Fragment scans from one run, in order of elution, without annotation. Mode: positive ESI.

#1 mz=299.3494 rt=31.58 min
192.9974 83
250.9865 999

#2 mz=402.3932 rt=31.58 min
70.0636 30
114.0915 64
132.1046 139
150.1142 140
283.2654 162
358.3566 182
402.3942 999

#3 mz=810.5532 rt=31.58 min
87.0407 32
289.2555 77
291.2272 175
793.5232 353
810.5421 999

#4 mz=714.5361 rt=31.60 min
57.0348 48
59.0537 40
99.0822 83
157.1213 161
215.1632 83
331.2416 49
331.2534 40
697.4750 108
697.5212 94
714.5350 999

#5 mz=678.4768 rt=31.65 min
89.0615 52
133.0837 40
177.1051 26
247.1982 48
291.2282 122
335.2469 30
661.4091 26
661.4561 195
661.4722 101
678.4739 999

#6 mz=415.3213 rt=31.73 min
119.0845 999
272.1600 187
295.1852 195

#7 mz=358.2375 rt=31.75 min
107.0487 193
115.0334 200
152.0570 153
163.1122 278
165.0640 320
166.0733 160
167.0824 161
341.0696 287
341.0932 999
341.1136 373

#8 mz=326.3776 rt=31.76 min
58.0693 186
98.9865 647
186.2172 999
186.2274 166

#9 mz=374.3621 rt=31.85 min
73.0487 529
74.0561 38
268.9855 218
269.0005 363
269.9968 363
284.0538 298
326.3384 999

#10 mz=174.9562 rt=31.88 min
57.9366 551
85.9421 37
92.9019 999
133.9262 736

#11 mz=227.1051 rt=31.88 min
57.9349 454
65.0374 160
125.9810 446
132.9006 917
150.1144 731
157.8906 999
167.8776 773
210.0944 576
211.0268 448

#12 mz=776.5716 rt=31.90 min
89.0587 12
133.0907 15
177.1090 67
221.1366 31
265.1633 21
591.3336 97
591.3582 183
759.5560 70
776.5731 999

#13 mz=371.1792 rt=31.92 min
73.0483 298
111.0447 52
129.0550 91
222.9352 89
248.9877 143
250.9677 443
265.0205 120
266.9987 999
281.0528 208
355.0693 435

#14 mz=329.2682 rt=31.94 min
80.9753 44
98.9853 999
111.1219 41
174.9903 116
176.9843 150
217.1017 43

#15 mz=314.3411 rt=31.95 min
73.0503 31
91.0559 46
134.0975 28
200.8613 17
207.0286 163
254.8594 39
279.2390 81
281.0565 195
314.3424 999

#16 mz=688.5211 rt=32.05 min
89.0594 105
133.0829 165
177.1105 145
221.1341 76
265.1501 47
343.0168 40
431.0901 40
503.3052 707
503.3380 54
688.5295 999

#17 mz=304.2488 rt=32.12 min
55.0578 193
58.0685 142
69.0725 663
91.0573 743
111.1181 999
185.1262 101
199.1696 210
212.2384 705

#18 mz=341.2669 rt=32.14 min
91.0527 302
152.0636 506
165.0713 431
215.0308 82
228.0950 197
229.0471 155
251.0492 89
265.0590 273
305.0780 98
341.2659 999

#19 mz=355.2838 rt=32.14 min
73.0481 222
152.0660 275
165.0675 405
168.8683 241
229.0451 253
243.0650 231
250.9739 999
254.8716 296
266.9958 909
355.2843 595

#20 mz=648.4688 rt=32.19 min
89.0635 188
305.2494 695
631.4514 999

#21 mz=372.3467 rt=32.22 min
73.0498 342
88.0766 153
250.9667 364
251.9662 773
266.0161 281
267.0012 594
267.9996 999
281.0436 192
282.0468 145
356.0711 469

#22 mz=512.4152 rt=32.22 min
89.0595 323
133.0872 432
177.1079 219
177.1175 59
221.1377 33
327.2026 999
495.3821 197

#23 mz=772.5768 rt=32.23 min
57.0382 44
59.0509 47
99.0833 73
115.0756 61
157.1149 92
157.1266 99
215.1668 61
425.2238 42
755.5671 309
772.5873 999

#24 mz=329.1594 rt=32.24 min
61.0307 155
68.9976 49
76.0335 138
80.9732 143
98.9839 999
111.0045 250
129.0156 630
139.0034 560
176.9794 53
185.0800 377

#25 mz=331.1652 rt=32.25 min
77.0393 147
80.9696 301
98.9823 999
139.0518 395
313.0123 888

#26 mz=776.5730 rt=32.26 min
89.0633 51
133.0863 41
776.5737 999

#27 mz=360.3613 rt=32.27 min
58.0698 30
71.0833 13
91.0550 154
95.0848 21
268.2977 293
342.3123 39
343.0974 29
360.3659 999

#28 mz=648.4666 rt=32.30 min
57.0767 30
89.0596 123
491.2522 87
631.4286 427
631.4570 120
648.4709 999

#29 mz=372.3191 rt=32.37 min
249.9921 217
250.9647 276
251.9655 464
251.9808 203
266.0131 179
266.0242 179
266.9987 494
268.0027 999
355.0745 241
356.0631 534

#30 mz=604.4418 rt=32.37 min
71.0849 51
89.0607 115
587.4233 999
604.4380 450

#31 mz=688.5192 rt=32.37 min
89.0600 14
133.0828 35
503.3279 68
671.4452 118
671.5165 158
688.5245 999

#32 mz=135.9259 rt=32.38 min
57.9366 229
59.9308 320
65.0394 999
77.0497 264
92.0490 648
93.0596 217
94.9020 439
106.0615 348
120.0802 617
121.0797 330

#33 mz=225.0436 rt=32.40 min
95.0860 59
125.0703 68
138.9601 72
160.9500 77
162.9471 136
168.0760 79
178.9864 61
192.9971 999
209.0261 629
209.0370 155

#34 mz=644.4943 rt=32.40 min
89.0607 50
133.0837 99
177.1083 73
179.1290 20
213.2213 21
301.2674 26
459.2745 87
627.4559 215
627.4846 167
644.4857 999

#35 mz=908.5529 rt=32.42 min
89.0581 38
225.1281 36
253.1689 38
309.1873 28
477.2673 105
521.2934 18
787.4414 23
891.4772 108
891.5316 72
908.5558 999

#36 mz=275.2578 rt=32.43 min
70.0643 214
88.0727 120
125.0996 214
185.9576 261
201.0507 362
202.0520 999
257.2575 512

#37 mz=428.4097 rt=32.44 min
70.0680 42
81.0724 26
88.0813 20
102.0937 29
199.1713 290
227.1972 324
228.2370 310
256.2663 272
309.2865 25
428.4141 999

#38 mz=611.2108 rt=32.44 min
147.0691 161
221.0880 288
222.0857 165
266.9976 253
267.9959 235
281.0499 264
282.0553 227
355.0694 670
356.0718 999
400.9763 259

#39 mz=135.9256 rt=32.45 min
51.0261 683
59.9316 423
65.0149 441
65.0396 477
77.0407 640
94.8952 710
106.0691 469
109.0079 999
120.0830 899
121.0892 903

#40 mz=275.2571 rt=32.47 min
70.0686 152
88.0733 43
127.0454 153
201.0448 257
202.0505 999
257.2688 291

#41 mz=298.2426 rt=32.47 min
73.0455 102
179.9942 53
191.9938 275
204.0066 113
249.9759 125
249.9859 188
266.0121 841
282.0321 200
282.0561 999

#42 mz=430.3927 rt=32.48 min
311.2983 999
430.3869 124

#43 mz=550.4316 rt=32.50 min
371.3114 39
418.3277 124
550.4301 999

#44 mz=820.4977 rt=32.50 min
133.0901 44
269.1501 35
313.1684 57
373.2215 41
595.3231 35
699.3916 160
699.4290 151
803.4326 77
803.4688 99
820.4986 999

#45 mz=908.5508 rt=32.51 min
89.0623 20
133.0815 35
221.1368 28
225.1326 22
251.1482 59
253.1636 37
787.4699 166
891.4793 83
891.5341 124
908.5497 999

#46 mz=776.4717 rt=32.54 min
105.0720 97
225.1210 127
251.1478 100
551.2928 149
551.3309 248
655.3545 162
655.3727 189
655.3940 270
759.4312 814
776.4602 999

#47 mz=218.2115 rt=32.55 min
70.0712 106
81.0348 68
84.0827 576
100.9287 76
128.1041 57
156.0964 126
170.1165 66
171.8567 66
182.1141 307
200.1256 999

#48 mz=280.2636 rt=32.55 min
65.0402 85
93.0359 101
94.0388 85
109.1004 91
121.0263 70
122.0292 199
149.0212 848
150.0255 999
201.0454 313
202.0475 330

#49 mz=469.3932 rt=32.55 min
57.0723 62
71.0837 90
89.0623 207
133.0851 290
177.1126 36
283.1693 460
452.3658 999
469.3913 289

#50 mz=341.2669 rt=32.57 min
91.0562 38
151.0539 49
152.0600 184
165.0749 186
167.0835 39
215.0230 15
229.0272 30
229.0422 30
341.2639 999

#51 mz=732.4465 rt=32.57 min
105.0651 96
133.0861 48
177.1145 83
225.1302 93
269.1509 170
327.1577 112
611.3483 999
715.4329 277
732.4518 981

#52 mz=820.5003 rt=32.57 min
89.0611 14
105.0688 83
177.1108 13
269.1473 50
699.3849 107
699.4307 161
803.4702 29
803.4830 158
803.4955 29
820.5048 999

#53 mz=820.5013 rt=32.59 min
105.0708 79
133.0854 70
225.1273 64
329.1999 72
564.6390 61
595.3375 97
595.3488 105
699.3974 334
803.4516 170
820.4982 999

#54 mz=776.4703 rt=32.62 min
105.0693 47
133.0854 52
225.1166 67
251.1381 81
373.2170 37
551.3108 75
611.3665 48
655.3843 431
759.4341 278
776.4698 999

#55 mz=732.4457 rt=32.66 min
133.0850 98
313.1782 65
329.1808 67
403.2260 98
507.2878 423
507.3128 57
611.3566 559
715.3992 139
715.4301 364
732.4488 999

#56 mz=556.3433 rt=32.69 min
89.0618 286
105.0709 409
133.0865 285
227.1231 727
331.1845 232
331.2007 160
371.2285 999
539.4048 185
539.4267 185
556.3491 320

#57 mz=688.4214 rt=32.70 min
177.1085 226
269.1556 202
281.0512 118
359.2011 633
463.2747 554
503.3024 158
567.3206 153
567.3405 168
671.4262 212
688.4229 999

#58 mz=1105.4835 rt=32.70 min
69.0368 42
155.0678 31
173.0810 49
345.1611 47
816.3514 72
872.8961 37
1105.4691 999

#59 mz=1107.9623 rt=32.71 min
367.1252 56
625.2499 59
1107.9557 999

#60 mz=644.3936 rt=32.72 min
105.0707 254
133.0864 254
315.1799 672
419.2275 317
419.2462 873
523.2958 999
627.3647 448
627.3886 276
627.4710 215
644.3953 838

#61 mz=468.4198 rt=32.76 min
81.0716 862
85.0984 160
109.0995 141
133.0938 467
191.1852 932
269.1603 999
283.1756 908
409.3956 528
426.4045 180
451.3518 185

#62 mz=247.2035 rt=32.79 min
55.9374 87
121.0720 161
124.0840 999
147.1099 95
148.0940 95
157.0513 98
165.1110 138
201.0835 166
201.1025 83
201.1115 83

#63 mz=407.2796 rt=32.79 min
111.1182 300
121.0269 78
149.0250 999
167.0394 138
198.1067 50
253.0727 57
361.3221 980
407.2807 539

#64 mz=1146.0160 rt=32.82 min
155.0701 133
241.0978 73
242.1058 31
327.1415 73
328.1454 24
345.1405 25
345.1589 99
413.1809 27
1146.0258 999

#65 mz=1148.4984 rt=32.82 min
69.0345 31
155.0680 94
173.0790 15
241.1132 47
431.1959 31
915.8375 68
969.3748 47
1144.7979 51
1148.4856 999

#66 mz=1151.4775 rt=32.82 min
281.0922 8
923.4382 46
1151.4784 999

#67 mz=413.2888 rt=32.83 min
101.0551 434
301.1507 999

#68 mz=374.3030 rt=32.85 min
73.0471 195
98.9854 199
201.0485 162
251.9895 317
252.9642 159
267.0139 186
267.9995 584
269.9926 961
284.0469 192
358.0642 999

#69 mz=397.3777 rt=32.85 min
81.0717 163
95.0799 310
121.1047 67
155.0285 38
315.1795 107
335.2884 277
335.3142 111
352.3151 999

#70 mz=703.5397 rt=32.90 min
89.0625 31
90.0665 29
133.0838 75
134.0861 33
425.2049 25
503.2928 105
503.3143 27
504.2754 55
504.3109 273
703.5333 999

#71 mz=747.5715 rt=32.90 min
89.0611 65
133.0842 61
133.0934 18
177.1057 28
547.2972 12
547.3437 87
548.3299 174
548.3553 112
729.4207 29
747.5695 999

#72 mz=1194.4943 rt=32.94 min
367.1418 50
539.2137 17
712.3034 46
797.3017 10
1194.4865 999

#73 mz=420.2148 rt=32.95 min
57.0758 38
149.0228 287
185.0802 91
273.0874 222
420.2112 999

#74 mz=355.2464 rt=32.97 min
165.0649 354
168.8677 706
184.8786 422
200.8579 330
200.8692 330
222.9398 348
250.9736 492
258.8683 999
266.9884 450
267.0019 450

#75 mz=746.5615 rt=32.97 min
89.0590 39
133.0854 82
177.1152 35
221.1366 24
265.1559 41
309.1823 14
338.8583 15
547.3198 244
547.3463 53
746.5517 999

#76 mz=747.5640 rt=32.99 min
89.0575 10
133.0829 49
177.1175 71
548.3246 149
548.3722 50
730.5300 115
747.5632 999

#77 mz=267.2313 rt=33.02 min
55.0559 215
56.9643 73
77.0411 170
97.0670 95
98.9896 240
105.0373 74
134.1000 168
149.0574 118
156.8911 999
184.8877 460

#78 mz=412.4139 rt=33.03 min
72.0788 113
91.0496 84
91.0618 84
100.0751 177
212.2336 869
227.2028 999
230.2506 335
301.1369 230
412.4104 987

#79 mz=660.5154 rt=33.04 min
89.0601 71
133.0815 62
133.0903 37
177.1132 75
459.2907 46
460.2919 173
461.2704 213
461.2905 69
643.5067 27
660.5168 999

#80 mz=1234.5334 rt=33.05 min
69.0362 8
242.1067 56
327.1502 98
413.1921 37
729.3213 98
1234.5330 999

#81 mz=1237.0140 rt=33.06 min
367.1457 54
539.2299 44
1237.0038 999

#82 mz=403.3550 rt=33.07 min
129.0163 653
139.0029 276
157.0123 284
185.0788 999
259.1557 211
295.0869 305
296.0692 327
385.0689 145
385.0801 228
385.0986 295

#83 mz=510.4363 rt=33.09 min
135.0101 43
177.1164 244
283.1803 766
283.1893 309
510.4401 999

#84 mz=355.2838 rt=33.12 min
65.0438 282
73.0425 149
73.0498 149
200.8572 124
250.9620 138
254.8581 139
254.8743 209
258.8728 141
266.9993 999

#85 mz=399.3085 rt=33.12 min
149.0199 999
150.0246 668
287.0932 924

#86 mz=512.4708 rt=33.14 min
82.9433 101
228.1949 713
256.2715 442
283.2656 999
311.3026 779
327.2041 889
512.4731 319

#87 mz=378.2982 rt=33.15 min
57.0741 54
73.0680 61
185.0851 49
195.1226 50
332.2920 131
378.2944 999

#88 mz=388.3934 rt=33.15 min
73.0488 273
129.0565 105
222.9377 105
248.9888 114
250.9689 373
266.9994 999
281.0514 107
355.0686 914
371.1069 147
388.3951 321

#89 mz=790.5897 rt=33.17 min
133.0805 24
591.3976 51
773.5318 271
773.5869 583
790.6002 999

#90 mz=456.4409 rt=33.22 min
227.1999 373
255.2382 16
256.2611 465
274.2723 34
456.4390 999

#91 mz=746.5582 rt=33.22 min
89.0628 57
133.0838 23
315.2819 72
729.5198 713
746.5496 999

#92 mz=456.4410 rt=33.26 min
88.0797 16
199.1685 17
227.1987 285
228.2329 42
255.2218 22
255.2339 57
256.2640 350
274.2709 31
284.3012 22
456.4358 999

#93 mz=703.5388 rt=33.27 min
133.0878 18
475.3453 134
493.3571 34
503.2932 155
504.2942 35
685.4355 60
686.4885 40
686.5100 242
703.5419 999

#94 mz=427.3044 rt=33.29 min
101.0601 32
111.0424 50
427.2981 999

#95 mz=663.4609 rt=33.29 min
383.1393 926
439.1798 550
439.2028 330
495.2358 351
495.2632 935
551.3195 999
607.3826 259

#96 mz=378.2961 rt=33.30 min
89.0602 30
332.2695 57
332.2912 722
378.2929 999

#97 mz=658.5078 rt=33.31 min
133.0812 28
133.0867 56
177.1131 40
353.2129 40
459.2733 94
459.2976 116
497.4005 47
641.4436 27
641.4874 352
658.5097 999

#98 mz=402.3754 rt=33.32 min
57.0729 49
88.0767 61
127.1157 55
276.2685 109
283.2627 999
311.3154 347
339.3394 121
358.3474 248

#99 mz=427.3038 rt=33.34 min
71.0880 243
72.0832 326
95.0847 374
301.1616 999
315.1140 851
367.2065 735

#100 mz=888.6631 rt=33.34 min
57.0341 110
157.1205 667
871.6190 999

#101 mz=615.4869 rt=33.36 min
89.0611 132
133.0851 130
356.0669 61
359.0572 81
360.0605 82
415.2522 93
416.2511 263
598.4456 296
598.4727 355
615.4799 999

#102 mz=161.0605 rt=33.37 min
57.9375 241
59.9323 999
74.9362 84
77.0423 599
89.0408 345
90.0474 139
91.0581 418
100.9546 440
133.0674 169
145.0663 117

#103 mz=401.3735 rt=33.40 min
275.2619 55
293.2883 305
310.3112 999

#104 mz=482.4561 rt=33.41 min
89.0620 195
177.1082 126
228.2264 206
239.1602 117
283.1793 570
309.2825 218
465.3524 122
465.3719 122
465.3951 122
482.4564 999

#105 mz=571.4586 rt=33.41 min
89.0582 500
90.0632 101
133.0920 734
177.1026 282
271.2621 350
371.2327 317
554.4109 999
554.4506 749

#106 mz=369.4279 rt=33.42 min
60.0808 40
102.0628 52
152.0678 47
324.2978 23
324.3245 138
369.4275 999

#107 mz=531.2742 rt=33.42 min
91.0553 97
103.0525 103
117.0729 73
119.0872 999
133.0674 342
411.1896 137
531.2734 936

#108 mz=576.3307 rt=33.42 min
119.0864 724
133.0619 260
235.1537 194
243.1004 122
263.1235 286
307.1103 164
397.2080 269
411.1925 63
531.2530 520
531.2787 999

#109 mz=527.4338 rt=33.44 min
80.9464 113
89.0623 322
133.0843 156
163.1087 111
177.1140 283
316.2812 103
327.2002 577
328.2037 438
510.3826 590
510.4098 999

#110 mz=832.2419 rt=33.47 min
207.0317 137
221.0865 259
266.9875 108
267.0042 122
281.0526 299
341.0164 92
355.0718 999
400.9927 116
429.0795 86
503.1143 186

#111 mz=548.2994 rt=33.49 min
119.0841 511
133.0622 200
157.1026 58
194.0272 64
243.0961 72
263.1321 356
305.1437 81
397.1941 161
411.1612 47
531.2690 999

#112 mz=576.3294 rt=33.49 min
119.0863 577
133.0642 170
135.0783 81
263.1206 288
295.3075 67
307.1092 106
397.2043 216
411.1788 105
531.2846 999
576.3358 354

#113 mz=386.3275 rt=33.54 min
60.0474 132
67.0567 96
81.0719 92
338.3769 395
338.3918 129
341.0913 260
350.3765 285
350.3973 72
368.3889 999
386.3298 151

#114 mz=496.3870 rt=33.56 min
73.0270 187
89.0569 111
133.0848 271
177.1186 31
283.1698 396
433.3379 98
451.3683 999

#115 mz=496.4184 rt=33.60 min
80.9518 94
105.0708 54
256.2580 167
451.3380 999

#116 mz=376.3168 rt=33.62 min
57.0738 22
75.0480 12
80.9457 13
81.0679 13
119.0848 10
149.0867 23
227.1329 29
270.0110 71
272.0033 24
376.3180 999

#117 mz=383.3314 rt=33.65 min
55.0575 90
83.0913 999

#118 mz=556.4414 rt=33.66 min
80.9474 44
133.0847 114
177.1092 394
199.1350 70
283.2612 249
311.3078 784
371.2251 999
556.4476 640

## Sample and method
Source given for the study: vinegar
Acquired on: Agilent 5977B,  TripleTOF5600
Material: commercial vinegar
Study: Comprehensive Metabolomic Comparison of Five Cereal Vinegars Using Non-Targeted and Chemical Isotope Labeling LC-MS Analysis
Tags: GC-MS, LC-MS
